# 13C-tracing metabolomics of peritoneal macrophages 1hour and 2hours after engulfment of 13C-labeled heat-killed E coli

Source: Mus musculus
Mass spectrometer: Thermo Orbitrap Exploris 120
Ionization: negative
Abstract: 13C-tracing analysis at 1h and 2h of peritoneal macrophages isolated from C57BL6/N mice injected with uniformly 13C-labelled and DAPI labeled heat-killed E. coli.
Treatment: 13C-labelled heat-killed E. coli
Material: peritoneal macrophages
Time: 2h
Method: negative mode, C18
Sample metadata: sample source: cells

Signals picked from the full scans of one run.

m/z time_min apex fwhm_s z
360.953 0.64 1.8e5 2 -
486.961 0.64 1.7e5 1 -
418.974 0.64 1.6e5 1 -
404.958 0.64 1.5e5 2 -
568.965 0.64 1.5e5 1 -
158.989 0.64 1.4e5 3 -
510.944 0.64 1.2e5 1 -
582.980 0.64 1.2e5 1 -
500.977 0.64 1.1e5 1 -
336.971 0.64 9.3e4 1 -
554.949 0.64 9.2e4 1 -
364.940 0.64 8.8e4 2 -
472.946 0.64 7.7e4 2 -
366.919 0.64 7.6e4 3 -
508.965 0.64 7.6e4 1 -
540.933 0.64 6.9e4 2 -
496.965 0.64 6.6e4 4 -
298.932 0.64 6.2e4 5 -
399.980 0.64 5.3e4 4 -
118.016 0.64 5.2e4 32 -
494.949 0.64 1.2e5 2 -
213.086 0.64 1.1e5 4 -
412.946 0.64 8.5e4 2 -
145.098 0.64 6.8e4 6 -
322.955 0.64 6.7e4 3 -
241.092 0.64 5.9e4 3 -
385.964 0.64 5.7e4 6 -
385.991 0.64 5.6e4 2 -
131.083 0.64 5.5e4 5 -
222.098 0.65 2.1e5 1 -
128.960 0.65 2.0e5 6 -
228.081 0.65 1.1e5 1 -
390.943 0.65 9.6e4 1 -
299.006 0.65 9.5e4 3 -
264.971 0.65 7.5e4 5 -
284.916 0.65 7.1e4 5 -
86.025 0.65 7.1e4 22 -
316.979 0.65 6.8e4 8 -
144.973 0.65 5.7e4 4 -
444.951 0.65 5.5e4 3 -
